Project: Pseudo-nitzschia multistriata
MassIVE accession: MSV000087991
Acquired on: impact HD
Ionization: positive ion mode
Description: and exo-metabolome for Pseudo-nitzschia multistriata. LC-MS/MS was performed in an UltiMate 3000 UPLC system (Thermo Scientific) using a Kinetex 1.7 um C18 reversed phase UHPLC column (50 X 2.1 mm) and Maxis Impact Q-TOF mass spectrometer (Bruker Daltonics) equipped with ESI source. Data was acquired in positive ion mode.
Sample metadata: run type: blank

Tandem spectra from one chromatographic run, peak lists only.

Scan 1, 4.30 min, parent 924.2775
mass/charge  norm. int.
   429.0813          35
   372.0910          15
   371.0906          41
   360.0159          16
   359.0165          45
   357.0566          18
   356.0584          35
   355.0575         100
   299.0457          40
   223.0404          16

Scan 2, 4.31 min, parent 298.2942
mass/charge  norm. int.
   298.2943         100
   256.2780           9
    93.0265           4
    85.0555           4

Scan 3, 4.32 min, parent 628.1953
mass/charge  norm. int.
   371.0877          25
   359.0171          46
   356.0570          31
   355.0577         100
   303.0034          26
   301.0479          21
   299.0452          89
   284.9918          32
   225.0205          32
   223.0390          62

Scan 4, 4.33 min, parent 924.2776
mass/charge  norm. int.
   429.0813          34
   371.0899          43
   360.0166          16
   359.0160          44
   357.0569          21
   356.0579          29
   355.0576         100
   299.0459          41
   284.9913          16
   223.0403          20

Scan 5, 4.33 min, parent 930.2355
mass/charge  norm. int.
   930.2346         100
   373.0868          22
   371.0896          21
   361.0161          26
   359.0152          23
   358.0565          22
   357.0565          51
   356.0578          46
   355.0580          56
   299.0466          26

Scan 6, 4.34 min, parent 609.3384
mass/charge  norm. int.
   609.3389         100
   607.4196           2
   607.3146           6
   295.1333           2
   235.1086           2
   223.0402           1
   209.0536           2
   181.0561           3
   179.0779           2
   123.0031           2

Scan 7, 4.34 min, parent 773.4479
mass/charge  norm. int.
   773.4510         100
   429.0751           8
   373.0703          11
   371.0869           8
   359.0204          12
   355.0577          38
   299.0463          14
   284.9967           6
   225.0196           6
   223.0383          22

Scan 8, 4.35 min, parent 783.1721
mass/charge  norm. int.
   783.1713         100
   383.2318           7
   359.0171           6
   357.0555          12
   356.0583          12
   355.0583          16
   299.0470           6
   223.0420           7
   199.1058           8
   143.0349           6

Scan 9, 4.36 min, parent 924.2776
mass/charge  norm. int.
   429.0806          31
   373.0738          16
   371.0900          40
   359.0158          47
   357.0547          18
   356.0588          31
   355.0580         100
   299.0454          40
   284.9925          17
   223.0400          22

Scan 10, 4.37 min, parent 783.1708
mass/charge  norm. int.
   783.1716         100
   781.4331           9
   383.2321          19
   357.0563          16
   356.0598          16
   355.0588          12
   199.1061          41
   185.0886          30
   181.0923          22
   167.0769          22

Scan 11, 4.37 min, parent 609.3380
mass/charge  norm. int.
   609.3388         100
   607.4196           2
   607.3269           6
   606.4067           2
   547.2657           2
   341.1442           1
   255.0988           1
   237.0817           1
   183.0339           1
   181.0561           1

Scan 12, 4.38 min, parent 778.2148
mass/charge  norm. int.
   581.3647          10
   383.2324          85
   369.2135           9
   355.0569          12
   199.1063         100
   185.0898          86
   181.0938          83
   167.0761          61
   143.0369          17
   125.0584          16

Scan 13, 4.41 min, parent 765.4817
mass/charge  norm. int.
   383.2333          21
   199.1070         100
   186.0932           9
   185.0896          80
   182.0997           9
   181.0940          93
   167.0760          73
   143.0366          28
   125.0591          43
   111.0418          23

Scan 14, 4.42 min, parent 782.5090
mass/charge  norm. int.
   782.5085          65
   383.2327          44
   369.2157          12
   200.1104          13
   199.1066         100
   185.0892          80
   181.0938          60
   167.0762          51
   143.0361          18
   125.0589          19

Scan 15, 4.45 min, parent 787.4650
mass/charge  norm. int.
   787.4656         100
   784.5176           1
   603.3719           1
   589.3337           2
   405.2146           3
   199.1051           1
   185.0887           1
   167.0762           1
   125.0594           1
   122.0581           1

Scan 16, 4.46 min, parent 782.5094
mass/charge  norm. int.
   782.5075          77
   383.2326          57
   369.2162          15
   199.1071          94
   185.0891         100
   181.0928          56
   167.0775          59
   143.0370          18
   125.0585          17
   111.0411          13

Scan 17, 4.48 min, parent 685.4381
mass/charge  norm. int.
   685.4377         100
   683.4417           6
   359.0187           3
   356.0545           2
   355.0598           3
   333.1527           3
   311.1186           3
   295.1409           2
   181.0565           2
   101.0174           3

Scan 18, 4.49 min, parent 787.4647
mass/charge  norm. int.
   787.4674         100
   785.5643           3
   607.3960           4
   495.2590           3
   195.0753           4
   194.9769           3
   181.0943           4
   177.0825           3
   124.0486           6
   122.0602           4

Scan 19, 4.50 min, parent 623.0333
mass/charge  norm. int.
   623.0327         100
   558.0140          34
   541.0038          12
   540.0039          93
   477.9840          34
   475.9870          22
   455.9805          11
   415.9609          10
   413.9673          12
   393.9612          18

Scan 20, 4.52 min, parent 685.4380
mass/charge  norm. int.
   685.4359         100
   683.4352           6
   489.0428           3
   418.9873           7
   415.0244           5
   355.0565           6
   299.0492           5
   237.0880           3
   223.0407           3
   181.0569           3

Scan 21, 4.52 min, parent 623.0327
mass/charge  norm. int.
   623.0342         100
   558.0151          27
   541.0054          13
   540.0042          93
   477.9826          28
   475.9879          18
   455.9786          18
   415.9647          14
   413.9680          12
   393.9590          15

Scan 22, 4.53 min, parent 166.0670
mass/charge  norm. int.
   148.0545           9
   125.0519          12
   125.0329           6
   124.0499         100
   107.0202           7
    84.0190           5
    83.0153          16

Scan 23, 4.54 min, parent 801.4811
mass/charge  norm. int.
   801.4810         100
   798.5327           1
   603.3483           1
   419.2317           1
   405.2146           1
   200.1097           1
   199.1066           2
   185.0897           1
   182.0977           1
   181.0942           1

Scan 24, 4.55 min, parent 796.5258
mass/charge  norm. int.
   796.5256          71
   397.2491          11
   383.2328          29
   200.1102          11
   199.1067         100
   185.0892          33
   181.0939          60
   167.0765          19
   143.0362           9
   125.0589          17

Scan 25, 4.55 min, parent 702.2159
mass/charge  norm. int.
   429.0807          22
   371.0904          26
   359.0165          52
   357.0556          20
   356.0587          35
   355.0579         100
   299.0456          57
   284.9922          28
   225.0206          17
   223.0401          41

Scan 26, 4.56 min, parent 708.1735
mass/charge  norm. int.
   708.1724         100
   361.0143          11
   358.0562          14
   357.0558          20
   356.0583          13
   355.0565           9
   301.0435          11
   299.0468           8
   225.0364           9
   223.0402           9

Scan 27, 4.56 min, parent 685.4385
mass/charge  norm. int.
   685.4398          33
   429.0807          27
   360.0169          37
   359.0168         100
   356.0585          28
   355.0578          92
   299.0465          40
   284.9928          31
   223.0408          44
   167.0245          29

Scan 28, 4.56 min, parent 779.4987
mass/charge  norm. int.
   777.5759          44
   383.2310          16
   200.1120          12
   199.1068          84
   185.0884          32
   182.0980           9
   181.0931         100
   167.0761          34
   143.0367          20
   125.0595          41

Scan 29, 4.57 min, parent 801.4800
mass/charge  norm. int.
   801.4802         100
   798.5291           1
   603.3503           2
   419.2314           2
   405.2146           2
   200.1099           1
   199.1062           2
   185.0879           1
   181.0936           2
   125.0585           1

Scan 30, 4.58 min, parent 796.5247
mass/charge  norm. int.
   796.5259          48
   397.2497           9
   383.2324          21
   200.1099          12
   199.1065         100
   185.0894          33
   181.0935          58
   167.0758          21
   143.0365          11
   125.0586          16

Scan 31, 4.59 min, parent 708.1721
mass/charge  norm. int.
   708.1712         100
   362.0152          10
   361.0121          17
   358.0574          16
   357.0546          25
   356.0602          13
   355.0570          10
   301.0421          17
   300.0442          11
   299.0445          12

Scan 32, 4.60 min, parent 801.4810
mass/charge  norm. int.
   801.4803         100
   798.5400           1
   604.3581           1
   603.3511           2
   419.2316           2
   405.2177           1
   199.1062           1
   185.0895           1
   182.0959           1
   181.0936           1

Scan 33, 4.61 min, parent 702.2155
mass/charge  norm. int.
   429.0803          22
   371.0898          23
   360.0164          19
   359.0171          56
   356.0594          32
   355.0569         100
   300.0479          23
   299.0456          62
   284.9914          29
   223.0396          43

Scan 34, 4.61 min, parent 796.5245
mass/charge  norm. int.
   796.5247          50
   397.2522          10
   383.2345          21
   200.1100          13
   199.1065         100
   185.0888          38
   181.0933          55
   167.0769          19
   143.0361           9
   125.0598          21

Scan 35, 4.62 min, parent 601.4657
mass/charge  norm. int.
   601.4645         100
   599.5362           3
   519.2563           5
   207.0747           3
   197.0587           3
   195.0712           3
   193.0558           2
   177.0990           3
   163.1138           2
   123.0036           3

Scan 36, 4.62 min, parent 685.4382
mass/charge  norm. int.
   685.4383         100
   683.4327           5
   359.0140           2
   355.0615           3
   353.1010           2
   299.0469           2
   295.0963           2
   223.0399           2
   211.0675           2
   197.0506           2

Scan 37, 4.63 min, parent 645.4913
mass/charge  norm. int.
   645.4891         100
   643.5691           7
   643.4721          11
   629.4505           6
   585.4516           7
   558.4607           6
   545.4520           6
   255.1050           6
   223.0728           9
   107.9260           7

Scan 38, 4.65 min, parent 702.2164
mass/charge  norm. int.
   429.0826          35
   371.0918          17
   359.0141          63
   357.0574          30
   356.0601          29
   355.0572         100
   299.0452          53
   284.9916          45
   225.0213          23
   223.0401          62

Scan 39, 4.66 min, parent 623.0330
mass/charge  norm. int.
   623.0316         100
   558.0125          30
   540.0016          93
   477.9819          38
   475.9913          16
   455.9783          12
   415.9640          13
   413.9676          11
   393.9630          22
   289.9246           9

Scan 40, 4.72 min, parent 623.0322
mass/charge  norm. int.
   623.0319          95
   558.0110          26
   541.0073          12
   540.0014         100
   477.9820          34
   475.9862          16
   455.9791          14
   415.9643          17
   413.9685          14
   393.9600          17

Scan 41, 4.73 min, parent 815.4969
mass/charge  norm. int.
   815.4968         100
   812.5452           1
   618.3695           1
   617.3659           2
   419.2334           3
   200.1111           1
   199.1069           4
   182.0967           1
   181.0934           2
   125.0587           1

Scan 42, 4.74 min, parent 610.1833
mass/charge  norm. int.
   418.9867          27
   357.0559          24
   356.0581          37
   355.0574         100
   300.0455          16
   299.0448          63
   284.9926          43
   240.0732          18
   239.0730          58
   167.0260          34

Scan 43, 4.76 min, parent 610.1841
mass/charge  norm. int.
   418.9870          21
   357.0564          18
   356.0585          33
   355.0579         100
   303.0043          14
   300.0463          14
   299.0449          52
   284.9922          45
   239.0735          55
   167.0251          32

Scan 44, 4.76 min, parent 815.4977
mass/charge  norm. int.
   815.4961         100
   812.5458           1
   617.3703           1
   603.3549           1
   419.2318           2
   200.1089           2
   199.1059           3
   182.0970           1
   181.0932           3
   125.0596           1

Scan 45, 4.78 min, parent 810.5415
mass/charge  norm. int.
   810.5428          34
   397.2454          13
   383.2338           4
   213.1238          10
   200.1088          14
   199.1061         100
   182.0985           9
   181.0939          76
   143.0347           4
   125.0586          18

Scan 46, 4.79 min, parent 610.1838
mass/charge  norm. int.
   418.9870          28
   357.0567          19
   356.0578          37
   355.0582         100
   303.0045          15
   300.0462          17
   299.0452          63
   284.9923          46
   239.0730          64
   167.0249          37

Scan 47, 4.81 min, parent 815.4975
mass/charge  norm. int.
   815.5012         100
   813.4603           8
   559.5176           7
   419.2278           9
   403.1857           6
   237.0881           6
   221.0921           6
   200.1128           9
   137.0220           6
   102.0901           5

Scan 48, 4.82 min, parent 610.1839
mass/charge  norm. int.
   418.9874          27
   357.0543          19
   356.0587          37
   355.0575         100
   300.0454          21
   299.0452          70
   284.9930          50
   239.0737          51
   225.0194          18
   167.0251          39

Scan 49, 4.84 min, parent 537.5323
mass/charge  norm. int.
   497.2771          11
   496.8694          13
   437.8573          19
   419.8458          13
   322.9001          18
   299.2880          21
   283.2643          28
   282.2609         100
   281.8932          19
   281.2771          20

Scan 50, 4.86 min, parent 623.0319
mass/charge  norm. int.
   623.0328         100
   558.0114          30
   541.0082          16
   540.0017          88
   477.9822          38
   475.9869          14
   455.9794          15
   415.9625          14
   393.9615          20
   351.9464          11

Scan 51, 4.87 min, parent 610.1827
mass/charge  norm. int.
   418.9839          35
   357.1352          28
   356.0565          34
   355.0598         100
   299.0433          63
   284.9917          65
   239.0730          84
   167.0226          32
   149.0125          26
    91.0120          32

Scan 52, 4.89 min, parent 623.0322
mass/charge  norm. int.
   623.0327         100
   558.0117          31
   541.0065          15
   540.0032          88
   477.9791          36
   475.9875          16
   455.9805          14
   415.9637          14
   413.9684          12
   393.9583          20

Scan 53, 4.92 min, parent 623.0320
mass/charge  norm. int.
   623.0311         100
   558.0138          37
   541.0052          15
   540.0028          73
   477.9839          29
   475.9830          21
   455.9829          15
   415.9639          17
   413.9660          16
   393.9609          15

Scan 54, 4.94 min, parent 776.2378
mass/charge  norm. int.
   429.0809          23
   371.0900          33
   359.0165          44
   357.0557          19
   356.0581          34
   355.0576         100
   300.0462          14
   299.0454          54
   284.9919          22
   223.0400          30

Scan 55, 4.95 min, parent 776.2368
mass/charge  norm. int.
   429.0811          23
   371.0902          32
   359.0168          48
   357.0558          19
   356.0584          33
   355.0576         100
   300.0461          15
   299.0455          57
   284.9923          25
   223.0404          34

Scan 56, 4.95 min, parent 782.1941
mass/charge  norm. int.
   782.1932         100
   361.0148          14
   358.0569          16
   357.0558          28
   356.0587          22
   355.0579          19
   301.0434          14
   300.0473          11
   299.0460          15
   223.0401          12

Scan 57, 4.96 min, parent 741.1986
mass/charge  norm. int.
   415.0272          20
   360.0168          17
   359.0167          52
   344.9635          14
   301.0440          14
   300.0463          26
   299.0451         100
   239.0730          30
   225.0195          19
   167.0249          49

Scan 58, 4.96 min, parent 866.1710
mass/charge  norm. int.
   786.1875           1
   785.1908           8
   784.1921          24
   783.1904          57
   782.1919          74
   782.0790           1
   781.1908         100

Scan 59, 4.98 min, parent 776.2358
mass/charge  norm. int.
   429.0793          20
   371.0901          31
   359.0162          49
   357.0553          20
   356.0580          33
   355.0572         100
   299.0454          60
   284.9923          30
   223.0403          32
   167.0251          17

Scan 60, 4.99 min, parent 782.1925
mass/charge  norm. int.
   782.1899         100
   358.0580          32
   357.0568          57
   356.0587          24
   355.0593          29
   301.0429          36
   299.0465          19
   223.0396          19
   122.0591          23
   118.0837          21

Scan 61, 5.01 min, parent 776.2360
mass/charge  norm. int.
   429.0797          29
   371.0906          31
   360.0196          17
   359.0166          47
   356.0573          32
   355.0567         100
   299.0459          75
   284.9947          21
   223.0397          32
   167.0253          22

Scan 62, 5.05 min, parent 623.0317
mass/charge  norm. int.
   623.0327          96
   558.0155          29
   541.0104          13
   540.0030         100
   477.9834          25
   475.9892          20
   455.9820          18
   415.9647          16
   413.9696          13
   393.9599          24

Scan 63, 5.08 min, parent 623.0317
mass/charge  norm. int.
   623.0328         100
   558.0134          27
   541.0043          10
   540.0026          87
   477.9848          29
   475.9892          20
   455.9775          14
   415.9644          14
   413.9650          12
   393.9627          14

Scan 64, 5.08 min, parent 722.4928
mass/charge  norm. int.
   686.4427          17
   685.4366         100
   664.4588          22
   663.4564          35
   608.3904          21
   607.3926          58
   552.3284          30
   551.3270          78
   496.2634          20
   495.2619          62

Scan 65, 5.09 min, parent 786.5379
mass/charge  norm. int.
   664.4601          15
   663.4559          22
   608.3986          17
   607.3928          53
   552.3294          21
   551.3235          40
   496.2636          16
   495.2580          34
   124.0493         100
   122.0590          99

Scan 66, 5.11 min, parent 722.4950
mass/charge  norm. int.
   686.4423          20
   685.4380         100
   664.4575          20
   663.4554          40
   608.3956          26
   607.3905          54
   552.3297          29
   551.3251          64
   496.2646          18
   495.2604          63

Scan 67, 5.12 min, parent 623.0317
mass/charge  norm. int.
   623.0322         100
   558.0132          24
   540.0029          90
   477.9831          29
   475.9883          23
   455.9771          15
   415.9639          16
   413.9684          13
   393.9631          15
   351.9498          11

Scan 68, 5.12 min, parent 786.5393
mass/charge  norm. int.
   664.4575          14
   663.4529          29
   608.3967          14
   607.3892          49
   552.3315          14
   551.3265          38
   496.2638          13
   495.2607          30
   124.0495         100
   122.0585          60

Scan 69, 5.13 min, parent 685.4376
mass/charge  norm. int.
   685.4370         100

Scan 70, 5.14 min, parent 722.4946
mass/charge  norm. int.
   686.4399          20
   685.4373         100
   664.4603          18
   663.4561          32
   608.3936          25
   607.3900          58
   552.3291          25
   551.3253          70
   496.2635          18
   495.2608          60

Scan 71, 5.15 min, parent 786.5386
mass/charge  norm. int.
   664.4603          11
   663.4542          32
   608.3946          18
   607.3906          43
   552.3295          18
   551.3246          45
   496.2645          11
   495.2612          36
   124.0495         100
   122.0586          62

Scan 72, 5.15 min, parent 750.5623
mass/charge  norm. int.
   664.4538           5
   663.4548          12
   608.3869          11
   607.3917          18
   552.3322           8
   551.3256          20
   496.2720           8
   495.2622          15
    88.0676         100
    86.0508           7

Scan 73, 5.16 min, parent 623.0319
mass/charge  norm. int.
   623.0317         100
   558.0137          24
   541.0029          11
   540.0026          66
   477.9838          33
   475.9867          16
   455.9818          13
   393.9610          12
   351.9489           9
   331.9383           9

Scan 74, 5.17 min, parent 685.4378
mass/charge  norm. int.
   685.4374         100

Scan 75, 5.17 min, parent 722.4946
mass/charge  norm. int.
   686.4413          20
   685.4374         100
   664.4587          15
   663.4549          38
   608.3947          26
   607.3912          61
   552.3297          24
   551.3260          69
   496.2649          18
   495.2617          59

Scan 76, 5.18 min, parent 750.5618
mass/charge  norm. int.
   663.4525          10
   608.3992           6
   607.3925          18
   552.3262           8
   551.3273          14
   496.2704           5
   495.2629          16
    89.0706           5
    88.0678         100
    86.0507           7

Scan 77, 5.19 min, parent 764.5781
mass/charge  norm. int.
   664.4630           7
   663.4531          15
   608.3904          10
   607.3934          25
   552.3275          12
   551.3279          26
   496.2636           8
   495.2612          19
   439.1967           5
   102.0862         100

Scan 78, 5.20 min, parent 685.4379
mass/charge  norm. int.
   685.4383         100

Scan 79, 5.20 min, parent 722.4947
mass/charge  norm. int.
   686.4407          19
   685.4377         100
   664.4600          16
   663.4557          34
   608.3949          23
   607.3902          58
   552.3293          25
   551.3260          69
   496.2650          20
   495.2615          58

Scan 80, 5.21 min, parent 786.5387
mass/charge  norm. int.
   664.4584          15
   663.4537          31
   608.3929          18
   607.3903          45
   552.3295          17
   551.3263          46
   496.2644           9
   495.2614          33
   124.0496         100
   122.0587          70

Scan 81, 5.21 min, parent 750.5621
mass/charge  norm. int.
   664.4582           8
   663.4548          11
   608.3928           8
   607.3912          17
   552.3289           6
   551.3312          14
   496.2701           6
   495.2596          17
    89.0699           8
    88.0677         100

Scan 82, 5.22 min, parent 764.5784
mass/charge  norm. int.
   664.4574           5
   663.4539          17
   608.3939           8
   607.3912          18
   552.3278           9
   551.3268          20
   496.2618           7
   495.2607          18
   103.0895           6
   102.0865         100

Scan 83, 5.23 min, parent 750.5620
mass/charge  norm. int.
   663.4545           6
   608.3948           5
   607.3933          13
   552.3289           8
   551.3278          16
   496.2607           4
   495.2622          14
    89.0727           6
    88.0678         100
    86.0519           5

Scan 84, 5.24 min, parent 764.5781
mass/charge  norm. int.
   664.4550           5
   663.4550          10
   608.3911          11
   607.3917          16
   552.3309           8
   551.3235          21
   496.2654           7
   495.2608          20
   103.0895           6
   102.0864         100

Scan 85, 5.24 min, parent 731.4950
mass/charge  norm. int.
   728.4725           6
   705.4479           3
   688.4446          27
   687.4440         100
   686.4435          16
   608.3956           2
   607.3957           6
   551.3253           4
   495.2605           7
    68.9957          16

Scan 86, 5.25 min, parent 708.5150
mass/charge  norm. int.
   705.5010          15
   688.4733          29
   687.4759         100
   664.4630          33
   663.4547          50
   607.3902          83
   552.3333          35
   551.3240          69
   496.2664          19
   495.2617          63

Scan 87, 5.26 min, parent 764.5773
mass/charge  norm. int.
   664.4552           6
   663.4545           9
   608.3942           5
   607.3912          17
   552.3315          13
   551.3258          18
   496.2614           7
   495.2622          17
   103.0894           9
   102.0862         100

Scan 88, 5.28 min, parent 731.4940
mass/charge  norm. int.
   689.4534           5
   688.4473          23
   687.4442         100
   686.4354          24
   663.4487           7
   607.3887           4
   551.3258           6
   496.2666           4
   495.2600           8
    68.9948          13

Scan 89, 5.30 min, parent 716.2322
mass/charge  norm. int.
   371.0873          19
   361.0149          18
   360.0135          22
   359.0152          50
   356.0572          25
   355.0592         100
   300.0470          24
   299.0456          44
   284.9945          19
   237.0577          91

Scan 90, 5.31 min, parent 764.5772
mass/charge  norm. int.
   664.4529           5
   663.4526          12
   608.3965          10
   607.3868          22
   552.3290           7
   551.3219          18
   495.2599          14
   103.0898          10
   102.0859         100
   100.0696           4

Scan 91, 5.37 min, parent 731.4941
mass/charge  norm. int.
   728.4726           6
   689.4528           4
   688.4468          26
   687.4431         100
   686.4423          29
   607.3862           7
   552.3324           4
   551.3278           9
   495.2644           7
    68.9954          14

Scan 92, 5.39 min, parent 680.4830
mass/charge  norm. int.
   664.4564          18
   663.4545          45
   609.3959           8
   608.3933          31
   607.3912          70
   552.3296          34
   551.3257          95
   496.2640          29
   495.2604         100
   439.1949          19

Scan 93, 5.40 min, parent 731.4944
mass/charge  norm. int.
   728.4761           5
   689.4512           4
   688.4498          25
   687.4443         100
   686.4397          23
   663.4549           4
   607.3862           3
   551.3271           5
   495.2600           6
    68.9966           8

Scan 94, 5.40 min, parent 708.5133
mass/charge  norm. int.
   688.4774          41
   687.4747         100
   664.4624          26
   663.4559          58
   608.3981          31
   607.3912          62
   552.3269          35
   551.3265          78
   496.2645          32
   495.2610          72

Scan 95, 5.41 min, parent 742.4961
mass/charge  norm. int.
   685.4406          26
   664.4556          22
   663.4537          55
   608.3947          30
   607.3923          78
   552.3267          34
   551.3257         100
   496.2634          33
   495.2624          61
    80.0034          48

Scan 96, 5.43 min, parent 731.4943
mass/charge  norm. int.
   728.4720           5
   689.4498           5
   688.4465          25
   687.4442         100
   686.4407          22
   663.4570           4
   607.3882           3
   551.3253           6
   495.2647           6
    68.9955           6

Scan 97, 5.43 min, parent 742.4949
mass/charge  norm. int.
   664.4594          21
   663.4522          47
   608.3931          29
   607.3926          73
   552.3284          40
   551.3253         100
   496.2638          29
   495.2608          77
   439.1942          20
    80.0032          40

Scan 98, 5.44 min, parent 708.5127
mass/charge  norm. int.
   688.4763          26
   687.4771         100
   664.4570          16
   663.4564          36
   608.3975          21
   607.3914          90
   552.3304          41
   551.3247          76
   496.2650          29
   495.2612          72

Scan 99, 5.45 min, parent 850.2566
mass/charge  norm. int.
   429.0806          23
   371.0898          35
   360.0172          15
   359.0164          42
   357.0561          20
   356.0585          36
   355.0577         100
   299.0456          40
   284.9921          18
   223.0400          22

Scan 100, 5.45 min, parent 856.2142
mass/charge  norm. int.
   856.2120         100
   373.0858          26
   361.0138          25
   359.0164          22
   358.0572          30
   357.0555          60
   356.0591          48
   355.0578          49
   301.0444          23
   299.0457          31

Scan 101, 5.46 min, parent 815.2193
mass/charge  norm. int.
   359.0163          38
   357.0536          17
   356.0585          32
   355.0569         100
   300.0459          24
   299.0451          82
   284.9937          21
   239.0734          69
   225.0189          29
   167.0251          42

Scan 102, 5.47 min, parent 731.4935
mass/charge  norm. int.
   728.4723           8
   705.4572           3
   688.4474          27
   687.4438         100
   686.4424          20
   685.4316           2
   551.3272           5
   496.2563           3
   495.2645           2
    68.9940           3

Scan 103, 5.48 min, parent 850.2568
mass/charge  norm. int.
   429.0810          22
   371.0901          33
   360.0167          13
   359.0162          42
   357.0553          19
   356.0589          34
   355.0578         100
   299.0454          46
   284.9921          20
   223.0404          22

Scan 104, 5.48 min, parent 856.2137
mass/charge  norm. int.
   856.2124         100
   361.0165          35
   360.0170          33
   359.0168          34
   358.0550          27
   357.0568          81
   356.0588          63
   355.0586          73
   301.0425          36
   299.0465          45

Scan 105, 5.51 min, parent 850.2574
mass/charge  norm. int.
   429.0814          24
   372.0904          16
   371.0898          28
   360.0181          15
   359.0149          36
   357.0581          16
   356.0584          38
   355.0569         100
   299.0455          48
   223.0409          17

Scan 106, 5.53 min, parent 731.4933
mass/charge  norm. int.
   729.6030           9
   728.4642           8
   689.4530           6
   688.4509          30
   687.4459         100
   686.4354          24
   663.4537          10
   607.3887           7
   495.2565           6
    68.9963           6

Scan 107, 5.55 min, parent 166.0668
mass/charge  norm. int.
   148.0539           4
   125.0535          13
   124.0492         100
   123.0541           5
    83.0153          13

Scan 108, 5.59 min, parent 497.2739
mass/charge  norm. int.
   497.2738         100
   495.3239           6
   442.2097           9
   441.2151          27
   279.1359           7
   267.1009           9
   193.0580          18
   183.0362           9
   137.0282           6
   107.9277           7

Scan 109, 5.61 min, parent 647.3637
mass/charge  norm. int.
   647.3641         100
   645.5525           2
   645.4980           4
   645.3527           2
   515.2468           2
   369.2998           2
   351.2961           2
   293.1603           2
   137.0216           4
   115.0428           2

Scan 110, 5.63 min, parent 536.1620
mass/charge  norm. int.
   497.2747          19
   415.0269           9
   363.1614          23
   359.0166          11
   344.9655          18
   307.0943          14
   300.0452          29
   299.0450         100
   239.0738          10
   167.0256          44

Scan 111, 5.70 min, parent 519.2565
mass/charge  norm. int.
   519.2590         100
   517.3693          12
   517.2770           1
   503.2204           1
   419.2200           1
   363.1594           2
   358.1470           1
   281.1132           1
   255.1034           1
   107.9267           1

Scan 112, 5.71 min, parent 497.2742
mass/charge  norm. int.
   497.2728         100
   495.2384           8
   442.2154          16
   441.2060          21
   385.1443           7
   281.1215           7
   251.0621           6
   209.0517           9
   193.0591           7
   123.0039           9

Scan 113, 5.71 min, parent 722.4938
mass/charge  norm. int.
   686.4401          21
   685.4368         100
   664.4581           7
   663.4528          13
   608.3962          10
   607.3864          20
   552.3284          12
   551.3261          26
   496.2653          10
   495.2613          24

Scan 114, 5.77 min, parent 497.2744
mass/charge  norm. int.
   497.2743         100
   495.2497           1
   459.2119           2
   443.2128           2
   442.2111          10
   441.2096          31
   385.1406           3
   253.0849           2
   237.0913           1
   179.0412           1

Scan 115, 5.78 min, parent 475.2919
mass/charge  norm. int.
   473.3389           9
   419.2217           4
   364.1644          16
   363.1606          70
   325.1022           4
   308.0972          23
   307.0934         100
   252.0284          13
   251.0262          91
   147.0840           4

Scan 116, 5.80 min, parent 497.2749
mass/charge  norm. int.
   497.2742         100
   482.2402           2
   443.2202           2
   442.2119           9
   441.2095          34
   385.1450           2
   309.1092           2
   237.1242           1
   209.0546           1
   123.0005           2

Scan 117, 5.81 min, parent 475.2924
mass/charge  norm. int.
   473.3412           6
   419.2281           6
   365.1670           3
   364.1651          15
   363.1601          70
   325.1031           5
   308.0964          16
   307.0940          80
   252.0289           9
   251.0259         100

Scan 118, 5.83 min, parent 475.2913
mass/charge  norm. int.
   473.3428          11
   419.2288           7
   381.1685           5
   364.1662          17
   363.1604          71
   308.0991          17
   307.0937          93
   269.0391           5
   252.0307          14
   251.0262         100
